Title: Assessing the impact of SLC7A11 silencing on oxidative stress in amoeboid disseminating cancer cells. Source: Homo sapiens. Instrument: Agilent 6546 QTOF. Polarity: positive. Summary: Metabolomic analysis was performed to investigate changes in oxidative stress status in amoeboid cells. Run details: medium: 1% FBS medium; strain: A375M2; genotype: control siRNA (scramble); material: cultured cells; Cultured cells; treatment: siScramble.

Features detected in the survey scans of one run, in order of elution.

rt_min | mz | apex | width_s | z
19.76 | 701.311 | 7.9e3 | 6 | -
19.76 | 489.337 | 6.9e3 | 7 | -
19.76 | 833.383 | 5.1e3 | 5 | -
19.76 | 887.388 | 4.7e3 | 10 | -
19.77 | 757.467 | 1.3e4 | 6 | 1
19.77 | 452.517 | 8.5e3 | 4 | -
19.77 | 830.561 | 7.4e3 | 40 | -
19.79 | 437.191 | 2.0e4 | 5 | -
19.79 | 399.235 | 2.0e4 | 5 | 1
19.79 | 416.262 | 1.5e4 | 5 | 1
19.79 | 458.284 | 9.6e3 | 6 | -
19.79 | 530.421 | 9.3e3 | 4 | -
19.79 | 502.288 | 7.1e3 | 8 | -
19.79 | 653.293 | 4.6e3 | 4 | -
19.81 | 713.441 | 1.7e4 | 6 | 1
19.81 | 496.337 | 1.3e4 | 14 | -
19.81 | 565.294 | 8.3e3 | 7 | -
19.81 | 262.142 | 6.6e3 | 5 | -
19.81 | 925.637 | 4.9e3 | 16 | 1
19.81 | 480.305 | 4.8e3 | 7 | -
19.82 | 401.285 | 1.5e4 | 9 | 1
19.82 | 616.460 | 1.5e4 | 6 | 1
19.82 | 526.274 | 1.5e4 | 5 | 1
19.82 | 708.487 | 5.8e3 | 6 | -
19.82 | 680.299 | 5.4e3 | 4 | -
19.82 | 985.471 | 5.4e3 | 4 | -
19.82 | 432.270 | 5.0e3 | 5 | -
19.84 | 512.283 | 1.3e4 | 6 | 1
19.84 | 467.225 | 1.3e4 | 5 | -
19.84 | 225.111 | 1.2e4 | 5 | -
19.84 | 956.427 | 7.0e3 | 4 | -
19.86 | 664.460 | 7.7e3 | 6 | 1
19.86 | 315.155 | 6.3e3 | 8 | -
19.86 | 237.110 | 5.5e3 | 5 | -
19.86 | 281.221 | 4.8e3 | 7 | -
19.86 | 303.202 | 4.8e3 | 5 | -
19.86 | 552.303 | 4.4e3 | 6 | -
19.87 | 669.414 | 2.1e4 | 6 | -
19.87 | 572.434 | 1.7e4 | 6 | 1
19.87 | 480.403 | 1.0e4 | 4 | -
19.87 | 1049.810 | 5.8e3 | 4 | -
19.89 | 519.411 | 1.8e4 | 5 | -
19.89 | 565.229 | 1.5e4 | 9 | 1
19.91 | 593.290 | 1.8e4 | 6 | 1
19.91 | 355.280 | 4.9e3 | 68 | -
19.94 | 511.191 | 1.6e4 | 6 | -
